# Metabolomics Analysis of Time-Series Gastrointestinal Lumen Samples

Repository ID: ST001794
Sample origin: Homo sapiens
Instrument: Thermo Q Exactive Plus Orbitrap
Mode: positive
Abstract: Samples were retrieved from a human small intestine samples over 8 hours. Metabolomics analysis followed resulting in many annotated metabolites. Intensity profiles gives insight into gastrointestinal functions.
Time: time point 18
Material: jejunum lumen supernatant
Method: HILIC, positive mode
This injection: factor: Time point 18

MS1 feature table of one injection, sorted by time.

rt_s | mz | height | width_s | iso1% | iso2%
523 | 64.5273 | 1.4e6 | 3 | - | -
523 | 794.3002 | 9.1e5 | 3 | 23 | -
523 | 125.0003 | 5.0e5 | 3 | - | -
523 | 184.0740 | 4.6e5 | 3 | - | -
523 | 316.1641 | 4.2e5 | 3 | - | -
523 | 714.1950 | 3.4e5 | 2 | - | -
523 | 665.7479 | 2.4e5 | 2 | - | -
523 | 86.0967 | 2.3e5 | 3 | - | -
523 | 553.1699 | 2.1e5 | 3 | - | -
523 | 64.7771 | 1.8e5 | 3 | - | -
523 | 214.1473 | 6.1e5 | 10 | - | -
523 | 284.1075 | 3.8e5 | 3 | - | -
523 | 98.9846 | 2.5e5 | 2 | - | -
523 | 259.2590 | 2.3e5 | 3 | - | -
523 | 89.0792 | 1.9e5 | 13 | - | -
523 | 214.9573 | 1.8e5 | 6 | - | -
523 | 200.0745 | 1.7e5 | 19 | - | -
524 | 77.0387 | 1.7e6 | 23 | - | -
524 | 151.1020 | 1.1e6 | 4 | - | -
524 | 84.0446 | 8.9e5 | 5 | - | -
524 | 134.0754 | 7.8e5 | 4 | - | -
524 | 89.0760 | 7.0e5 | 4 | - | -
524 | 719.2268 | 4.9e5 | 3 | - | -
524 | 523.2156 | 3.7e5 | 4 | 41 | -
524 | 70.0216 | 2.6e5 | 5 | - | -
524 | 296.0670 | 1.3e6 | 6 | 6 | -
524 | 88.0698 | 5.2e5 | 4 | - | -
524 | 453.1755 | 5.0e5 | 4 | - | -
524 | 448.1445 | 4.0e5 | 4 | - | -
524 | 173.0841 | 2.9e5 | 5 | - | -
524 | 156.0798 | 2.1e5 | 5 | - | -
524 | 106.1026 | 2.0e5 | 3 | - | -
524 | 87.0635 | 1.7e5 | 3 | - | -
525 | 203.1032 | 2.5e6 | 3 | 10 | -
525 | 169.0589 | 1.8e6 | 6 | - | -
525 | 153.1116 | 7.1e5 | 5 | 12 | -
525 | 688.3797 | 4.9e5 | 7 | 40 | -
525 | 214.1501 | 4.4e5 | 3 | - | -
525 | 591.3519 | 1.9e5 | 2 | - | -
525 | 196.0723 | 5.3e5 | 3 | - | -
525 | 710.3616 | 2.2e5 | 4 | 47 | -
525 | 509.2001 | 2.2e5 | 3 | - | -
526 | 74.0850 | 2.4e5 | 5 | - | -
526 | 788.4047 | 2.4e5 | 6 | 72 | -
526 | 359.1935 | 2.1e5 | 3 | - | -
526 | 72.0810 | 1.5e6 | 5 | - | -
526 | 214.0343 | 5.9e5 | 5 | - | -
526 | 214.1439 | 2.5e5 | 2 | - | -
526 | 191.0409 | 2.2e5 | 5 | - | -
527 | 319.1622 | 2.9e5 | 3 | - | -
527 | 381.1757 | 2.1e5 | 3 | - | -
527 | 244.1300 | 1.1e6 | 5 | 12 | -
527 | 245.1139 | 4.9e5 | 5 | - | -
527 | 341.1443 | 4.5e5 | 3 | - | -
527 | 266.1119 | 4.3e5 | 5 | - | -
527 | 468.2079 | 2.1e5 | 3 | - | -
527 | 226.1195 | 1.8e5 | 6 | - | -
527 | 106.0502 | 2.2e6 | 3 | 4 | -
527 | 252.0962 | 1.1e6 | 3 | 11 | -
527 | 227.1032 | 4.7e5 | 5 | 20 | -
527 | 91.0584 | 3.1e5 | 4 | - | -
527 | 335.0958 | 3.0e5 | 3 | - | -
527 | 799.3958 | 2.3e5 | 3 | 87 | -
527 | 267.0962 | 1.9e5 | 3 | - | -
528 | 255.1460 | 2.3e6 | 4 | 13 | -
528 | 118.0654 | 2.3e6 | 7 | - | -
528 | 63.0635 | 6.9e5 | 3 | - | -
528 | 153.0330 | 6.5e5 | 4 | - | -
528 | 302.1355 | 4.3e5 | 2 | - | -
528 | 230.1145 | 4.3e5 | 5 | - | -
528 | 88.0395 | 1.8e5 | 3 | - | -
528 | 191.1032 | 5.3e5 | 2 | - | -
528 | 213.0852 | 2.7e5 | 2 | - | -
528 | 379.2327 | 2.7e5 | 2 | - | -
528 | 663.2370 | 2.4e5 | 3 | - | -
528 | 451.1861 | 2.3e5 | 5 | - | -
528 | 422.1071 | 2.3e5 | 3 | - | -
528 | 283.0768 | 1.7e5 | 3 | - | -
529 | 179.1289 | 1.2e6 | 3 | 12 | -
529 | 150.0143 | 3.6e5 | 4 | - | -
529 | 288.2039 | 1.1e6 | 4 | 16 | -
529 | 397.1708 | 3.4e5 | 5 | - | -
529 | 322.1882 | 2.5e5 | 4 | - | -
529 | 105.0451 | 2.2e5 | 15 | - | -
530 | 375.1885 | 1.8e5 | 4 | - | -
530 | 136.0799 | 4.2e5 | 1 | - | -
531 | 388.1824 | 1.7e6 | 3 | 16 | -
531 | 367.1111 | 3.5e5 | 6 | - | -
531 | 214.1093 | 2.9e5 | 12 | - | -
531 | 325.1136 | 2.4e5 | 3 | - | -
531 | 360.1511 | 9.6e5 | 4 | 15 | -
531 | 707.2237 | 7.3e5 | 3 | 26 | -
531 | 90.0916 | 6.4e5 | 32 | - | -
531 | 180.0440 | 3.0e5 | 5 | - | -
531 | 475.1783 | 1.7e5 | 3 | - | -
532 | 214.0356 | 4.7e5 | 4 | - | -
532 | 133.0612 | 1.8e6 | 3 | 5 | -
532 | 75.1000 | 1.3e6 | 2 | - | -
532 | 177.0252 | 3.5e5 | 5 | - | -
532 | 74.0942 | 2.1e5 | 7 | - | -
532 | 237.0912 | 1.9e5 | 5 | - | -
533 | 118.0866 | 2.5e6 | 13 | - | -
533 | 136.0800 | 1.7e6 | 4 | 6 | -
533 | 748.2506 | 7.5e5 | 6 | 28 | -
533 | 214.1463 | 6.3e5 | 5 | 8 | -
533 | 419.2025 | 2.3e5 | 3 | - | -
533 | 297.1177 | 2.2e5 | 3 | - | -
533 | 467.1380 | 1.9e5 | 4 | - | -
533 | 260.1978 | 2.3e6 | 3 | 13 | -
533 | 155.0431 | 2.2e6 | 4 | - | -
533 | 158.0620 | 2.0e6 | 4 | 5 | -
533 | 319.1411 | 1.9e6 | 4 | 17 | -
533 | 135.0816 | 1.7e6 | 3 | 4 | 6
533 | 87.0635 | 1.4e6 | 2 | - | -
533 | 397.2205 | 1.4e6 | 3 | 21 | -
533 | 384.1511 | 1.0e6 | 3 | 21 | -
533 | 84.0446 | 9.1e5 | 2 | - | -
533 | 152.0830 | 8.3e5 | 3 | - | -
533 | 86.0571 | 8.1e5 | 3 | - | -
533 | 105.0741 | 6.5e5 | 3 | - | -
533 | 204.0873 | 6.1e5 | 3 | - | -
533 | 88.0698 | 6.0e5 | 2 | - | -
533 | 294.1822 | 5.9e5 | 3 | - | -
533 | 436.7467 | 5.8e5 | 3 | 39 | -
533 | 493.1970 | 4.9e5 | 3 | 29 | -
533 | 89.0760 | 3.8e5 | 3 | - | -
533 | 789.2774 | 2.7e5 | 2 | - | -
533 | 423.2362 | 2.0e5 | 2 | - | -
533 | 157.0558 | 2.0e5 | 4 | - | -
533 | 872.4859 | 1.9e5 | 2 | - | -
533 | 497.2729 | 1.8e5 | 1 | - | -
533 | 333.1780 | 1.8e5 | 6 | - | -
533 | 331.2350 | 1.7e5 | 4 | - | -
534 | 133.0690 | 2.4e6 | 3 | 8 | 8
534 | 130.0503 | 1.4e6 | 3 | - | -
534 | 173.0617 | 1.3e6 | 3 | - | -
534 | 240.0963 | 1.0e6 | 3 | - | -
534 | 150.0735 | 7.3e5 | 3 | - | -
534 | 175.0743 | 6.4e5 | 3 | - | -
534 | 200.1036 | 5.7e5 | 2 | - | -
534 | 333.1930 | 4.8e5 | 3 | - | -
534 | 355.1599 | 3.9e5 | 3 | - | -
534 | 107.0866 | 3.1e5 | 3 | - | -
534 | 102.0552 | 2.9e5 | 3 | - | -
534 | 302.1356 | 2.8e5 | 2 | - | -
534 | 337.1116 | 2.6e5 | 4 | - | -
534 | 197.0565 | 2.2e5 | 5 | - | -
534 | 398.2047 | 1.8e5 | 3 | - | -
534 | 584.2884 | 1.8e5 | 2 | - | -
534 | 134.0724 | 1.8e5 | 2 | - | -
534 | 201.0875 | 6.8e5 | 4 | - | -
534 | 100.1123 | 6.4e5 | 90 | 6 | -
534 | 170.0428 | 5.9e5 | 2 | - | -
534 | 195.0438 | 5.4e5 | 5 | - | -
534 | 422.1069 | 2.9e5 | 3 | - | -
534 | 304.1513 | 2.3e5 | 2 | - | -
535 | 139.1234 | 2.4e6 | 15 | - | -
535 | 456.2941 | 1.4e6 | 5 | - | -
535 | 90.0916 | 6.1e5 | 5 | - | -
535 | 241.0801 | 3.9e5 | 3 | - | -
536 | 367.1222 | 7.6e5 | 3 | 16 | -
536 | 192.0250 | 2.4e5 | 4 | - | -
536 | 680.8664 | 1.9e5 | 3 | 77 | -
536 | 243.0962 | 1.9e5 | 2 | - | -
536 | 116.1073 | 1.3e6 | 9 | 8 | -
536 | 198.0856 | 1.1e6 | 2 | - | -
536 | 199.0695 | 5.9e5 | 2 | - | -
536 | 117.1389 | 5.1e5 | 17 | - | -
536 | 457.2974 | 2.3e5 | 5 | - | -
537 | 118.0654 | 2.3e6 | 8 | - | -
537 | 288.2039 | 2.0e6 | 4 | 11 | -
537 | 72.0810 | 1.8e6 | 14 | 6 | 15
537 | 115.1233 | 1.0e6 | 5 | - | -
537 | 540.2026 | 4.2e5 | 1 | - | -
537 | 102.1280 | 2.1e6 | 13 | - | -
538 | 145.0497 | 1.9e6 | 2 | - | -
538 | 91.0390 | 5.5e5 | 1 | - | -
538 | 91.2746 | 3.5e5 | 7 | - | -
538 | 78.5785 | 3.4e5 | 2 | - | -
538 | 91.2764 | 2.1e5 | 6 | - | -
538 | 230.1143 | 2.3e6 | 2 | - | -
538 | 109.0287 | 1.1e6 | 1 | - | -
538 | 177.0875 | 1.1e6 | 4 | - | -
538 | 269.1617 | 1.0e6 | 3 | 10 | -
538 | 260.1250 | 9.7e5 | 5 | 12 | -
538 | 188.1762 | 7.1e5 | 3 | - | -
538 | 345.1777 | 5.5e5 | 3 | - | -
538 | 555.2429 | 2.8e5 | 3 | - | -
538 | 383.2051 | 1.8e5 | 3 | - | -
539 | 159.0769 | 2.0e6 | 3 | - | -
539 | 519.2047 | 6.9e5 | 3 | 22 | -
539 | 331.1621 | 6.7e5 | 2 | - | -
539 | 221.1139 | 5.7e5 | 5 | - | -
539 | 478.1968 | 5.0e5 | 4 | - | -
539 | 229.1301 | 3.6e5 | 2 | - | -
539 | 494.2245 | 3.1e5 | 3 | - | -
539 | 518.2206 | 3.1e5 | 2 | - | -
539 | 542.1433 | 2.6e5 | 2 | - | -
539 | 375.1886 | 2.1e5 | 2 | - | -
539 | 86.0319 | 1.9e6 | 2 | - | -
